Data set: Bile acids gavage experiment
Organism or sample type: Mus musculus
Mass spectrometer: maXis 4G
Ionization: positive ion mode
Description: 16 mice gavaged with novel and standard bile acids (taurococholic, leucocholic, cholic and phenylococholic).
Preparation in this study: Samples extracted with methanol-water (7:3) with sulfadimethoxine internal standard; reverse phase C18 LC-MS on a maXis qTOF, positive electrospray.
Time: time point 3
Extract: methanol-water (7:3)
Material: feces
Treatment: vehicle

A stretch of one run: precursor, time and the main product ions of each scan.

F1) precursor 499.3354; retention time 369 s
peak 499.3361 100 | peak 497.3611 25 | peak 195.0037 17 | peak 497.3163 13 | peak 201.1644 7 | peak 149.0975 6 | peak 367.2162 6 | peak 371.2151 5 | peak 482.3282 5 | peak 377.2082 4 | peak 462.2205 4 | peak 413.2809 4 | peak 197.0596 3 | peak 399.2676 3 | peak 306.2878 3 | peak 480.3008 3 | peak 117.0756 3 | peak 247.1728 3 | peak 175.1202 3 | peak 120.1008 3 | peak 227.1543 3 | peak 228.9932 3

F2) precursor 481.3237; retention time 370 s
peak 306.2778 100 | peak 481.3306 55 | peak 437.2632 46 | peak 307.2797 28 | peak 450.2573 13 | peak 271.1793 10 | peak 357.2762 9 | peak 149.0966 9 | peak 313.2118 9 | peak 308.2788 8 | peak 438.2653 8 | peak 449.2527 8 | peak 207.1010 7 | peak 330.1890 7 | peak 176.1176 7 | peak 251.1714 6 | peak 147.1180 6 | peak 187.1489 6 | peak 191.1054 6 | peak 169.0717 6 | peak 299.2619 6 | peak 463.3266 6

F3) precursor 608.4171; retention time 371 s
peak 357.2768 100 | peak 358.2797 26 | peak 467.2650 8 | peak 449.2540 8 | peak 339.2674 5 | peak 412.2707 5 | peak 608.4185 4 | peak 359.2847 3 | peak 403.2700 2 | peak 421.2784 2 | peak 321.2552 2 | peak 431.2433 2 | peak 450.2560 2 | peak 412.7743 2 | peak 195.1372 2 | peak 275.2005 2 | peak 340.2682 2 | peak 468.2675 1 | peak 215.1798 1 | peak 403.7662 1 | peak 243.2110 1 | peak 221.1546 1

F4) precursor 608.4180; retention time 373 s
peak 357.2773 100 | peak 358.2808 31 | peak 449.2609 8 | peak 467.2691 7 | peak 339.2676 7 | peak 608.4163 5 | peak 431.2445 4 | peak 359.2880 3 | peak 450.2662 2 | peak 412.2764 2 | peak 243.2050 2 | peak 468.2733 2 | peak 215.1808 2 | peak 221.1524 2 | peak 247.1710 2 | peak 195.1416 2 | peak 275.1985 2 | peak 147.1201 2 | peak 403.7692 2 | peak 415.2815 2 | peak 149.1334 2 | peak 403.2652 1

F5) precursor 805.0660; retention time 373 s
peak 415.2802 100 | peak 416.2843 20 | peak 433.2913 18 | peak 357.2782 16 | peak 608.4193 9 | peak 410.3261 7 | peak 608.9219 6 | peak 358.2798 4 | peak 375.2882 4 | peak 434.2947 3 | peak 411.3285 3 | peak 609.4210 3 | peak 413.2661 2 | peak 417.2902 1 | peak 376.2925 1

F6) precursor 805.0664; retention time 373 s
peak 415.2803 100 | peak 433.2919 20 | peak 357.2772 18 | peak 416.2832 16 | peak 413.2634 13 | peak 410.3242 7 | peak 358.2801 4 | peak 375.2868 4 | peak 608.9194 4 | peak 434.2939 3 | peak 414.2690 3 | peak 608.4161 2 | peak 411.3256 2 | peak 415.2116 2 | peak 417.2855 1 | peak 785.5962 1 | peak 376.2896 1

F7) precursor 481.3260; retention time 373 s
peak 481.3260 100 | peak 437.2628 39 | peak 306.2784 20 | peak 397.2719 20 | peak 313.2117 15 | peak 341.2126 12 | peak 184.0742 10 | peak 307.2797 8 | peak 438.2606 7 | peak 201.1700 6 | peak 191.1041 5 | peak 161.1375 4 | peak 414.2322 4 | peak 191.1447 4 | peak 174.1324 4 | peak 312.2046 4 | peak 433.2467 4 | peak 199.1616 4 | peak 413.2403 4 | peak 196.1693 4 | peak 271.1777 4 | peak 120.0928 3

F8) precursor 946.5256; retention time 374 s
peak 263.1399 100 | peak 577.2997 91 | peak 716.3973 80 | peak 462.2373 79 | peak 412.2237 59 | peak 525.3057 57 | peak 831.4597 56 | peak 569.3326 52 | peak 578.3041 48 | peak 229.1544 48 | peak 428.2545 45 | peak 718.3748 43 | peak 832.4649 40 | peak 315.1671 36 | peak 570.3290 33 | peak 264.1418 31 | peak 463.2374 31 | peak 603.3268 28 | peak 717.4153 26 | peak 541.3421 25 | peak 415.2744 23 | peak 413.2321 22

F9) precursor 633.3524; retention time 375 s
peak 633.3521 100 | peak 144.1040 42 | peak 130.0883 35 | peak 145.1061 11 | peak 85.0351 10 | peak 117.0726 9 | peak 133.1055 9 | peak 159.1151 9 | peak 411.2486 9 | peak 211.1518 8 | peak 274.1111 8 | peak 504.3136 8 | peak 412.2548 8 | peak 131.0880 8 | peak 173.1285 7 | peak 129.0741 7 | peak 157.1078 6 | peak 358.2841 6 | peak 197.1328 6 | peak 130.0517 6 | peak 118.0353 6 | peak 185.1302 6

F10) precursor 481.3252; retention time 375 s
peak 481.3268 100 | peak 435.2481 37 | peak 437.2580 27 | peak 306.2817 10 | peak 149.1028 8 | peak 307.2764 8 | peak 353.1970 7 | peak 337.2579 7 | peak 436.2531 7 | peak 447.2358 7 | peak 147.1213 7 | peak 373.2775 7 | peak 299.2675 6 | peak 95.0900 6 | peak 438.2550 6 | peak 338.2787 6 | peak 188.0736 5 | peak 341.2027 5 | peak 324.3025 5 | peak 148.1214 5 | peak 208.2032 5 | peak 397.2647 4

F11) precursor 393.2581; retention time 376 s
peak 393.2587 100 | peak 135.1183 14 | peak 91.0589 12 | peak 107.0883 11 | peak 105.0752 11 | peak 257.1091 10 | peak 235.1566 9 | peak 391.2542 9 | peak 133.1077 8 | peak 85.0321 8 | peak 256.0413 8 | peak 301.0349 8 | peak 213.1631 7 | peak 271.1628 7 | peak 137.1328 7 | peak 165.0934 7 | peak 373.2181 7 | peak 243.2075 7 | peak 209.0652 6 | peak 369.1902 6 | peak 93.0753 6 | peak 238.0493 6

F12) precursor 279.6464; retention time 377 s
peak 184.0737 100 | peak 125.0037 36 | peak 240.0990 28 | peak 190.9646 24 | peak 181.0245 21 | peak 216.9792 15 | peak 104.1113 14 | peak 98.9895 12 | peak 228.9727 12 | peak 86.1013 12 | peak 112.9931 9 | peak 165.0129 9 | peak 159.1175 7 | peak 180.9601 7 | peak 258.0423 6 | peak 198.9720 6 | peak 246.9903 6 | peak 234.9856 5 | peak 244.0235 5 | peak 186.0835 5 | peak 172.9528 4 | peak 149.0115 4

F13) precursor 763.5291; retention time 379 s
peak 393.2588 100 | peak 394.2621 23 | peak 391.2445 17 | peak 392.2465 5 | peak 395.2682 3

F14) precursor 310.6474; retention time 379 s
peak 266.0323 100 | peak 240.0527 43 | peak 238.0390 29 | peak 248.0199 27 | peak 230.0120 19 | peak 267.0374 17 | peak 145.1055 13 | peak 159.1153 12 | peak 220.0314 11 | peak 284.0448 10 | peak 213.1690 10 | peak 186.0235 8 | peak 227.1767 8 | peak 231.0135 7 | peak 249.0240 6 | peak 239.1813 6 | peak 184.0063 6 | peak 222.0449 5 | peak 133.1114 5 | peak 242.0479 5 | peak 285.0427 5 | peak 202.0204 5

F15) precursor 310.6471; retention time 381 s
peak 266.0325 100 | peak 240.0535 31 | peak 238.0365 20 | peak 267.0347 17 | peak 248.0275 14 | peak 284.0425 12 | peak 109.1046 10 | peak 173.1360 9 | peak 213.1614 8 | peak 220.0304 8 | peak 211.1538 8 | peak 230.0124 7 | peak 145.1024 7 | peak 254.1975 7 | peak 147.1191 6 | peak 199.1518 6 | peak 241.0582 5 | peak 105.0734 5 | peak 293.2041 5 | peak 239.1764 5 | peak 185.1319 5 | peak 157.0985 5

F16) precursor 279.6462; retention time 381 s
peak 184.0757 100 | peak 190.9642 45 | peak 228.9793 44 | peak 216.9779 39 | peak 172.9548 28 | peak 104.1135 23 | peak 198.9692 23 | peak 149.0183 18 | peak 131.0052 14 | peak 246.9920 14 | peak 86.1064 12 | peak 192.9576 12 | peak 208.9717 12 | peak 163.0191 11 | peak 109.1100 11 | peak 210.9705 10 | peak 225.1052 10 | peak 134.1142 9 | peak 125.0058 9 | peak 117.0742 9 | peak 131.0898 8 | peak 177.0802 8

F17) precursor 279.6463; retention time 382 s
peak 184.0750 100 | peak 104.1115 62 | peak 216.9789 50 | peak 125.0031 28 | peak 228.9779 24 | peak 190.9642 23 | peak 149.0140 21 | peak 131.0047 17 | peak 112.9930 15 | peak 86.1028 15 | peak 162.9499 14 | peak 167.0232 14 | peak 172.9551 11 | peak 136.9332 11 | peak 192.9587 10 | peak 246.9846 10 | peak 185.0781 10 | peak 198.9712 8 | peak 244.0242 7 | peak 163.0156 6 | peak 105.1166 6 | peak 240.1035 6

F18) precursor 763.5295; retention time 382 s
peak 393.2575 100 | peak 104.1112 31 | peak 184.0737 27 | peak 391.2469 21 | peak 394.2633 17 | peak 520.3453 16 | peak 620.2881 15 | peak 542.3262 10 | peak 521.3443 8 | peak 395.2779 6 | peak 192.0708 5 | peak 605.7456 5 | peak 590.3376 5 | peak 621.3056 5 | peak 522.3712 4 | peak 483.2441 4 | peak 392.2517 4 | peak 369.2643 4 | peak 397.9547 4 | peak 507.2941 4 | peak 177.1240 4 | peak 547.3043 4

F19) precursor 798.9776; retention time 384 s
peak 104.1119 100 | peak 542.3144 87 | peak 520.3337 40 | peak 483.2481 26 | peak 798.9731 21 | peak 543.3281 19 | peak 521.3339 17 | peak 391.2519 9 | peak 430.2330 8 | peak 539.8016 7 | peak 105.1125 6 | peak 502.3411 6 | peak 534.3433 6 | peak 470.3196 5 | peak 337.2790 5 | peak 542.2609 5 | peak 592.4302 5 | peak 392.2232 5 | peak 415.2719 5 | peak 544.3244 5 | peak 357.2708 5 | peak 653.1671 5

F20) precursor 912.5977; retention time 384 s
peak 542.3192 100 | peak 520.3397 82 | peak 104.1113 43 | peak 543.3249 31 | peak 521.3418 30 | peak 483.2470 28 | peak 184.0737 12 | peak 484.2517 5 | peak 544.3261 4 | peak 522.3425 4 | peak 502.3314 3 | peak 439.2432 2 | peak 523.3578 1 | peak 437.2020 1 | peak 105.1137 1 | peak 229.1575 1 | peak 539.2992 1 | peak 95.0911 1 | peak 545.3399 1 | peak 554.2472 1

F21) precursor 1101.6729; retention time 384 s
peak 520.3384 100 | peak 521.3420 26 | peak 542.3141 12 | peak 104.1099 7 | peak 543.3179 5 | peak 184.0799 3 | peak 522.3364 2 | peak 229.1572 2 | peak 105.1167 2 | peak 516.3268 2 | peak 483.2444 2 | peak 625.3573 2 | peak 521.1063 1 | peak 247.0716 1 | peak 471.2952 1 | peak 740.3728 1 | peak 545.3543 1 | peak 875.7374 1 | peak 504.3331 1 | peak 321.1905 1 | peak 247.1521 1 | peak 512.3223 1

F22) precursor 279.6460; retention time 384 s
peak 184.0744 100 | peak 104.1112 37 | peak 216.9803 31 | peak 190.9645 27 | peak 228.9776 21 | peak 125.0029 16 | peak 198.9689 12 | peak 112.9949 12 | peak 86.1020 12 | peak 131.0048 11 | peak 149.0132 11 | peak 167.0263 11 | peak 172.9567 9 | peak 180.9585 8 | peak 136.9353 7 | peak 162.9527 7 | peak 185.0747 6 | peak 246.9849 6 | peak 95.0904 6 | peak 258.0406 5 | peak 210.9680 5 | peak 181.0262 5

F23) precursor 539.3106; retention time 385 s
peak 483.2467 100 | peak 104.1114 64 | peak 484.2508 8 | peak 146.9825 7 | peak 337.2718 4 | peak 502.3224 4 | peak 539.3176 3 | peak 240.1003 3 | peak 503.3397 2 | peak 105.1136 2 | peak 473.1945 2 | peak 537.3030 2 | peak 86.1025 2 | peak 184.0753 1 | peak 480.4958 1 | peak 509.7792 1 | peak 338.2738 1

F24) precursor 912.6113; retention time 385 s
peak 520.3396 100 | peak 542.3189 47 | peak 521.3473 38 | peak 184.0760 28 | peak 483.2438 24 | peak 543.3337 18 | peak 244.1274 12 | peak 522.3432 11 | peak 104.1061 9 | peak 502.3207 8 | peak 307.2259 7 | peak 395.1940 6 | peak 539.2703 6 | peak 481.2134 6 | peak 484.2404 6 | peak 521.2556 5 | peak 310.9581 5 | peak 544.3121 5 | peak 672.1810 5 | peak 499.3137 5 | peak 395.2908 5 | peak 386.2422 4

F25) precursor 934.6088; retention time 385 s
peak 542.3193 100 | peak 543.3217 31 | peak 104.1114 29 | peak 520.3364 12 | peak 544.3215 11 | peak 483.2491 11 | peak 484.2538 9 | peak 521.3371 8 | peak 348.1960 6 | peak 498.3592 6 | peak 105.1176 6 | peak 689.8265 6 | peak 244.1329 6 | peak 866.1719 5 | peak 932.5140 5 | peak 159.1027 5 | peak 279.2502 5 | peak 805.7850 5 | peak 393.3268 5 | peak 456.3330 5 | peak 115.0773 5 | peak 137.0534 5

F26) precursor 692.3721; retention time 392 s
peak 692.3736 100 | peak 392.2489 13 | peak 391.2589 9 | peak 536.2352 9 | peak 313.2730 9 | peak 689.4094 8 | peak 147.1191 8 | peak 205.0796 8 | peak 93.0790 8 | peak 359.2216 8 | peak 592.2602 8 | peak 690.3802 7 | peak 559.1564 7 | peak 227.1569 7 | peak 198.9747 7 | peak 238.1019 7 | peak 364.2606 7 | peak 401.2837 7 | peak 464.2783 7 | peak 224.1540 7 | peak 275.0490 7 | peak 321.1963 6

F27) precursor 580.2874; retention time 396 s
peak 577.3887 100 | peak 104.1123 60 | peak 578.3913 47 | peak 534.2767 23 | peak 192.0686 21 | peak 437.1982 19 | peak 478.2556 13 | peak 198.9652 13 | peak 216.9767 13 | peak 314.0656 9 | peak 467.2008 9 | peak 146.0576 9 | peak 145.0334 9 | peak 438.2075 8 | peak 496.2715 8 | peak 184.0748 8 | peak 159.1224 8 | peak 544.2673 7 | peak 237.1102 7 | peak 313.2559 7 | peak 533.3024 7 | peak 165.0917 6

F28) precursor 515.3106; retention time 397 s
peak 459.2453 100 | peak 104.1112 64 | peak 513.3069 12 | peak 313.2669 10 | peak 314.2759 5 | peak 460.2505 3 | peak 478.3240 3 | peak 496.3367 3 | peak 184.0827 3 | peak 146.9842 2 | peak 449.2602 2 | peak 139.0566 2 | peak 135.0016 2 | peak 449.1929 2 | peak 305.1729 2 | peak 458.2747 2 | peak 415.2789 2 | peak 478.2499 2 | peak 164.9940 2 | peak 369.2249 2 | peak 512.2602 2 | peak 301.0968 2

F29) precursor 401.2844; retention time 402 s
peak 401.2864 100 | peak 161.1353 7 | peak 178.1684 5 | peak 251.0945 4 | peak 118.0786 4 | peak 209.0493 4 | peak 160.1168 4 | peak 314.8280 4 | peak 181.0840 3 | peak 294.2669 3 | peak 142.1338 3 | peak 146.9756 3 | peak 348.1436 3 | peak 135.1221 3 | peak 137.0996 3 | peak 241.0797 3 | peak 198.1443 3 | peak 310.0786 3 | peak 261.0677 3

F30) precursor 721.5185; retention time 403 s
peak 351.2477 100 | peak 393.2592 91 | peak 394.2615 30 | peak 352.2513 25 | peak 349.2354 11 | peak 395.2669 8 | peak 391.2378 6 | peak 353.2551 4 | peak 392.2471 4 | peak 279.2339 3 | peak 180.1019 2 | peak 350.2320 2 | peak 349.1742 2 | peak 184.0781 2 | peak 293.2314 2 | peak 620.1883 2 | peak 148.0031 2 | peak 147.1176 2 | peak 393.1575 1 | peak 204.1023 1 | peak 261.2111 1 | peak 518.1727 1

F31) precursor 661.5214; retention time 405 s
peak 279.2315 100 | peak 261.2227 27 | peak 297.2422 27 | peak 280.2327 17 | peak 243.2082 17 | peak 161.1380 9 | peak 109.1066 9 | peak 177.1671 6 | peak 184.0730 6 | peak 542.2541 6 | peak 149.1341 6 | peak 135.1186 5 | peak 329.2683 4 | peak 195.1424 4 | peak 393.2489 4 | peak 298.2401 3 | peak 223.1673 3 | peak 125.0981 3 | peak 137.1056 3 | peak 173.1402 3 | peak 119.0890 3 | peak 95.0902 3

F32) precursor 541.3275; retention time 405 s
peak 485.2633 100 | peak 104.1115 69 | peak 486.2672 11 | peak 504.3367 7 | peak 339.2878 7 | peak 146.9845 7 | peak 86.1022 6 | peak 539.3232 3 | peak 483.2459 3 | peak 240.0952 3 | peak 541.3307 3 | peak 184.0745 2 | peak 105.1167 2 | peak 475.2070 2 | peak 339.2229 1 | peak 340.2897 1 | peak 522.2929 1 | peak 441.2389 1 | peak 522.3434 1

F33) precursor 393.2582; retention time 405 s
peak 393.2587 100 | peak 145.1057 6 | peak 133.1032 6 | peak 107.0899 5 | peak 371.1971 5 | peak 123.0543 4 | peak 353.1978 4 | peak 122.1025 4 | peak 123.0834 4 | peak 169.1101 3 | peak 273.0942 3 | peak 309.1633 3 | peak 257.9467 3 | peak 174.0271 3 | peak 353.9507 3 | peak 223.1520 3 | peak 129.0674 3 | peak 149.1340 3 | peak 169.0226 3 | peak 171.1076 3 | peak 355.1624 3 | peak 175.1122 3

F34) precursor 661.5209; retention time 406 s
peak 279.2308 100 | peak 297.2407 22 | peak 261.2194 15 | peak 280.2345 9 | peak 95.0934 7 | peak 109.1044 7 | peak 393.2623 7 | peak 173.1330 7 | peak 187.1437 6 | peak 223.1679 5 | peak 137.1356 5 | peak 329.2638 5 | peak 243.2087 4 | peak 145.1030 4 | peak 262.2256 4 | peak 123.1220 4 | peak 147.1190 3 | peak 149.1361 3 | peak 179.1443 3 | peak 280.1956 3 | peak 93.0751 3 | peak 135.1187 3

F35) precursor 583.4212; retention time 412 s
peak 329.1988 100 | peak 311.1886 74 | peak 347.2091 32 | peak 330.2007 21 | peak 312.1926 20 | peak 109.1039 12 | peak 583.4129 9 | peak 146.0595 7 | peak 123.0498 6 | peak 434.2602 6 | peak 581.3256 6 | peak 209.1555 6 | peak 293.1788 6 | peak 130.0701 6 | peak 141.1295 6 | peak 165.0965 5 | peak 197.9871 5 | peak 448.2802 5 | peak 513.0735 5 | peak 326.2271 5 | peak 208.1143 5 | peak 429.1516 5

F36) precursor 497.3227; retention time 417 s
peak 497.3225 100 | peak 184.0754 32 | peak 104.1108 7 | peak 495.3063 7 | peak 155.0145 5 | peak 369.2087 4 | peak 495.2484 4 | peak 102.1325 4 | peak 337.1989 3 | peak 185.0842 3 | peak 227.1829 3 | peak 191.1124 3 | peak 214.0123 3 | peak 253.1932 3 | peak 123.0463 3 | peak 185.0544 3 | peak 277.2202 3 | peak 183.0475 3 | peak 313.2667 3 | peak 431.2423 3 | peak 235.0738 3 | peak 91.0585 2

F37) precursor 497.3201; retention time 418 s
peak 497.3230 100 | peak 184.0754 14 | peak 495.3012 5 | peak 185.0754 3 | peak 258.1104 2 | peak 351.1599 2 | peak 86.1029 2 | peak 243.1028 2 | peak 337.1636 2 | peak 165.0938 2 | peak 125.0955 2 | peak 98.9906 2 | peak 192.1912 2 | peak 221.9393 2 | peak 237.1128 2 | peak 349.2034 2 | peak 431.2452 2 | peak 151.0591 2 | peak 315.2273 2 | peak 357.1545 2 | peak 177.0498 2 | peak 255.2142 2

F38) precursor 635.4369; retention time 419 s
peak 635.4290 100 | peak 317.2015 41 | peak 355.2162 24 | peak 337.2072 17 | peak 337.0955 13 | peak 339.1931 12 | peak 373.2291 12 | peak 344.2513 12 | peak 520.2740 10 | peak 536.2341 10 | peak 281.1425 10 | peak 184.0734 9 | peak 109.1025 8 | peak 484.2459 8 | peak 351.2585 8 | peak 349.2299 8 | peak 151.0835 7 | peak 356.2189 7 | peak 633.3892 7 | peak 287.0188 7 | peak 497.3604 7 | peak 333.2383 7

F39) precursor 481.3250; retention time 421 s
peak 481.3253 100 | peak 317.2452 14 | peak 201.1669 11 | peak 189.1601 9 | peak 157.1032 8 | peak 337.2008 7 | peak 187.0314 7 | peak 318.2404 7 | peak 135.1252 5 | peak 151.0749 5 | peak 199.1466 5 | peak 95.0901 5 | peak 194.1549 5 | peak 92.0647 5 | peak 343.2240 5 | peak 184.0814 4 | peak 244.1416 4 | peak 91.0604 4 | peak 110.1002 4 | peak 308.2853 4 | peak 380.2424 4 | peak 111.0838 4

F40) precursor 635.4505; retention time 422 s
peak 355.2166 100 | peak 337.2019 36 | peak 261.0974 25 | peak 356.2123 23 | peak 317.2041 19 | peak 339.1805 14 | peak 353.1853 13 | peak 338.2126 12 | peak 370.2035 12 | peak 371.2086 11 | peak 521.2510 11 | peak 537.2346 10 | peak 177.0930 9 | peak 321.2414 9 | peak 373.2158 8 | peak 633.4150 8 | peak 245.1797 7 | peak 109.1031 7 | peak 317.2571 7 | peak 409.3045 7 | peak 432.2449 7 | peak 333.1698 7

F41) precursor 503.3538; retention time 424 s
peak 503.3546 100 | peak 184.0728 15 | peak 501.3387 6 | peak 501.3049 5 | peak 353.2017 4 | peak 369.2010 4 | peak 197.1326 4 | peak 242.0942 3 | peak 225.1271 3 | peak 175.1136 3 | peak 165.0300 3 | peak 105.0783 3 | peak 369.2304 3 | peak 415.1783 3 | peak 115.0579 3 | peak 151.0807 3 | peak 317.2100 3 | peak 125.9421 3 | peak 433.2246 3 | peak 475.2386 3 | peak 401.2592 2 | peak 192.1191 2

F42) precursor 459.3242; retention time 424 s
peak 459.3232 100 | peak 119.0916 10 | peak 177.0954 8 | peak 151.0799 8 | peak 107.0892 7 | peak 281.1414 7 | peak 165.0955 6 | peak 305.1576 6 | peak 206.1276 6 | peak 312.2030 6 | peak 293.0346 6 | peak 161.1344 5 | peak 200.0132 5 | peak 241.0256 5 | peak 432.7451 5 | peak 297.9817 5 | peak 229.1903 5 | peak 215.1650 5 | peak 272.0625 5 | peak 317.2913 5 | peak 97.1033 5 | peak 271.1113 5

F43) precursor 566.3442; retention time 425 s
peak 146.0616 100 | peak 192.0685 55 | peak 174.0548 31 | peak 147.0659 10 | peak 119.0873 9 | peak 135.1221 8 | peak 357.2810 7 | peak 358.2782 7 | peak 193.0665 7 | peak 261.1781 7 | peak 128.0441 6 | peak 135.0084 6 | peak 247.1652 6 | peak 95.0893 6 | peak 149.1361 6 | peak 162.0592 6 | peak 521.3029 6 | peak 205.1256 6 | peak 447.8121 6 | peak 564.3642 6 | peak 317.2138 6 | peak 117.0955 6

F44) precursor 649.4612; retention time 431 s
peak 649.4666 100 | peak 353.2370 12 | peak 647.4560 10 | peak 147.1201 9 | peak 317.2151 8 | peak 193.1235 8 | peak 354.2823 7 | peak 185.0965 7 | peak 435.2642 7 | peak 209.1351 7 | peak 161.1371 7 | peak 314.0689 7 | peak 229.0484 7 | peak 190.1741 6 | peak 273.1833 6 | peak 155.1180 6 | peak 479.2604 6 | peak 131.0899 6 | peak 337.2438 6 | peak 386.9550 6 | peak 321.2373 6 | peak 366.1545 6

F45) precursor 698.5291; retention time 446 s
peak 346.2688 100 | peak 375.2495 27 | peak 347.2741 25 | peak 347.2174 9 | peak 345.2361 8 | peak 376.2524 5 | peak 348.2789 4 | peak 349.2297 2 | peak 377.2516 2 | peak 348.2195 2 | peak 323.2487 2 | peak 357.2157 1 | peak 191.1075 1 | peak 695.5027 1 | peak 554.4365 1 | peak 197.1313 1 | peak 275.1952 1 | peak 696.4575 1

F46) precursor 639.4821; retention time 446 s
peak 357.2286 100 | peak 375.2375 55 | peak 339.2202 51 | peak 639.4763 26 | peak 358.2362 23 | peak 376.2444 13 | peak 340.2178 12 | peak 346.2699 9 | peak 321.2111 5 | peak 209.0782 5 | peak 353.1937 4 | peak 319.2188 4 | peak 341.2154 4 | peak 359.2359 3 | peak 331.2230 3 | peak 377.2393 3 | peak 637.4527 3 | peak 347.1813 3 | peak 341.1893 3 | peak 287.1567 2 | peak 355.2234 2 | peak 337.1937 2

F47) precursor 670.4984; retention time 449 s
peak 346.2706 100 | peak 347.2176 57 | peak 349.2311 12 | peak 347.2704 12 | peak 345.2355 11 | peak 350.2410 10 | peak 293.2118 9 | peak 205.1183 7 | peak 191.1280 6 | peak 375.2420 6 | peak 376.2636 6 | peak 209.1283 6 | peak 205.1495 6 | peak 464.1841 6 | peak 317.2165 6 | peak 348.2155 6 | peak 103.0784 5 | peak 526.3323 5 | peak 381.3158 5 | peak 495.2390 5 | peak 161.1310 5 | peak 340.1522 5

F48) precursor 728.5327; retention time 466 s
peak 377.2640 100 | peak 374.2566 29 | peak 374.7585 14 | peak 378.2675 12 | peak 375.2593 4 | peak 551.3942 1 | peak 551.8970 1

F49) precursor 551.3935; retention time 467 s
peak 374.2547 100 | peak 337.2040 51 | peak 374.7603 40 | peak 243.1422 33 | peak 263.2359 29 | peak 393.2281 23 | peak 197.1231 16 | peak 206.1268 14 | peak 167.0229 13 | peak 375.2596 13 | peak 112.0316 10 | peak 319.1952 10 | peak 223.0478 9 | peak 149.0135 9 | peak 338.2021 9 | peak 375.2336 8 | peak 123.1181 7 | peak 264.2399 7 | peak 337.2749 6 | peak 95.0919 6 | peak 355.2191 6 | peak 137.1357 6

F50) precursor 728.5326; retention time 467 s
peak 377.2645 100 | peak 378.2675 13 | peak 374.2566 12 | peak 374.7586 5 | peak 375.2570 1

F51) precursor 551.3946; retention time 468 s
peak 374.2540 100 | peak 337.2025 81 | peak 243.1440 45 | peak 374.7593 19 | peak 263.2366 17 | peak 206.1202 15 | peak 197.1206 14 | peak 197.0750 14 | peak 549.3658 13 | peak 149.0171 12 | peak 338.1980 12 | peak 95.0889 12 | peak 319.1890 11 | peak 109.0684 10 | peak 371.2140 10 | peak 107.0900 9 | peak 393.2330 9 | peak 147.1257 9 | peak 394.2261 9 | peak 223.0435 8 | peak 355.2110 8 | peak 148.1222 8

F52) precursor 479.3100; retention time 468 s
peak 479.3093 100 | peak 395.2529 40 | peak 327.1929 15 | peak 187.0321 7 | peak 317.2439 7 | peak 315.2247 7 | peak 308.2894 5 | peak 188.0436 5 | peak 357.2722 4 | peak 262.1185 4 | peak 349.0895 4 | peak 153.0226 3 | peak 187.0787 3 | peak 161.1402 3 | peak 173.1494 3 | peak 203.1821 3 | peak 249.0746 3 | peak 187.1519 3 | peak 200.0753 3 | peak 347.2505 3 | peak 133.0574 3 | peak 325.2741 3

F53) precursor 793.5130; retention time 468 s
peak 393.2287 100 | peak 337.2037 78 | peak 439.2342 45 | peak 394.2300 25 | peak 319.1956 22 | peak 355.2144 18 | peak 338.2108 18 | peak 440.2375 14 | peak 205.1427 10 | peak 103.0812 9 | peak 133.0916 8 | peak 333.2313 8 | peak 191.1259 7 | peak 377.2799 7 | peak 134.0860 7 | peak 485.3224 6 | peak 235.1537 6 | peak 95.0912 6 | peak 437.1805 6 | peak 395.2377 5 | peak 131.0241 5 | peak 397.1883 5

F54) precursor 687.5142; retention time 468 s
peak 333.2382 100 | peak 377.2637 28 | peak 334.2419 18 | peak 378.2659 7 | peak 335.2478 3 | peak 133.0861 2 | peak 330.2064 2 | peak 179.1071 1 | peak 379.2786 1 | peak 134.0909 1

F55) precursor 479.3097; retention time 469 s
peak 479.3104 100 | peak 187.0395 21 | peak 327.1920 17 | peak 135.1220 11 | peak 395.2513 11 | peak 121.1048 8 | peak 337.2057 8 | peak 315.2322 7 | peak 233.1457 6 | peak 164.1239 6 | peak 461.2955 6 | peak 173.0887 6 | peak 193.1319 5 | peak 339.2744 5 | peak 121.0614 5 | peak 126.0260 5 | peak 149.0151 5 | peak 321.1472 5 | peak 395.1786 5 | peak 167.1124 5 | peak 183.1396 5 | peak 196.0287 5

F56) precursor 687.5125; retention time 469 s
peak 333.2384 100 | peak 377.2637 44 | peak 334.2412 33 | peak 378.2664 22 | peak 331.2248 7 | peak 177.1099 7 | peak 335.2450 6 | peak 338.1966 6 | peak 191.1258 5 | peak 332.2531 5 | peak 335.1454 5 | peak 401.2639 4 | peak 267.1184 4 | peak 333.1615 4 | peak 143.1105 4 | peak 172.1057 4 | peak 239.0471 4 | peak 131.0935 4 | peak 137.0643 4 | peak 81.0396 4 | peak 109.1070 4 | peak 133.0909 4

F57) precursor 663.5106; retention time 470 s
peak 377.2637 100 | peak 309.2378 24 | peak 378.2670 20 | peak 379.2705 5 | peak 310.2415 3 | peak 622.0333 1

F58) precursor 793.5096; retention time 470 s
peak 337.2040 100 | peak 393.2281 77 | peak 439.2325 33 | peak 319.1908 28 | peak 338.2066 27 | peak 440.2337 13 | peak 394.2334 13 | peak 355.2115 12 | peak 309.2361 9 | peak 377.2680 7 | peak 441.2533 7 | peak 395.2329 6 | peak 229.1459 6 | peak 191.1272 6 | peak 356.2094 5 | peak 360.2093 5 | peak 437.2802 5 | peak 296.2282 4 | peak 115.1184 4 | peak 308.2913 4 | peak 461.2048 4 | peak 165.0101 4

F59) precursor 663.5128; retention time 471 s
peak 377.2636 100 | peak 378.2685 22 | peak 309.2399 18 | peak 379.2711 3 | peak 310.2417 3

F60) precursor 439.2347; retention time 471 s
peak 337.2035 100 | peak 319.1909 41 | peak 338.2042 24 | peak 355.2128 16 | peak 165.0923 8 | peak 320.1938 5 | peak 123.0467 5 | peak 356.2186 5 | peak 105.0731 3 | peak 191.0572 3 | peak 95.0892 3 | peak 219.0920 3 | peak 322.2759 3 | peak 151.0771 3 | peak 360.1783 3 | peak 241.1147 3 | peak 185.1290 2 | peak 107.0544 2 | peak 196.1415 2 | peak 257.1057 2 | peak 98.9776 2 | peak 148.9999 2

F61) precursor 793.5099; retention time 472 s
peak 393.2291 100 | peak 337.2030 100 | peak 439.2370 35 | peak 394.2331 26 | peak 319.1930 15 | peak 338.2082 15 | peak 355.2138 13 | peak 440.2401 10 | peak 377.2650 6 | peak 437.1972 4 | peak 320.1955 3 | peak 133.0913 3 | peak 339.1927 3 | peak 655.4745 2 | peak 356.2177 2 | peak 470.3358 2 | peak 133.0768 2 | peak 438.2783 2 | peak 395.2346 2 | peak 263.1829 2 | peak 103.0799 2 | peak 441.2291 2

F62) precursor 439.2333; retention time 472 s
peak 337.2049 100 | peak 319.1952 24 | peak 355.2130 15 | peak 338.2085 15 | peak 165.0936 7 | peak 320.1871 3 | peak 177.0913 3 | peak 149.0123 3 | peak 119.0882 3 | peak 133.1044 2 | peak 91.0463 2 | peak 77.0428 2 | peak 93.0705 2 | peak 178.0968 2 | peak 241.0564 2 | peak 123.0430 2 | peak 184.1286 2 | peak 339.1868 2 | peak 193.0876 2 | peak 176.0855 2 | peak 203.1824 2 | peak 241.1567 2

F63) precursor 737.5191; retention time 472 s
peak 378.2705 100 | peak 379.2716 90 | peak 263.2383 63 | peak 377.2670 60 | peak 409.2049 31 | peak 337.2732 27 | peak 245.2245 24 | peak 380.2657 23 | peak 411.1999 21 | peak 264.2437 11 | peak 383.2420 11 | peak 383.1746 9 | peak 335.1674 9 | peak 410.2066 8 | peak 191.1278 7 | peak 262.2390 6 | peak 333.2404 6 | peak 378.2225 6 | peak 413.1875 6 | peak 384.2400 6 | peak 426.2326 6 | peak 137.1325 5
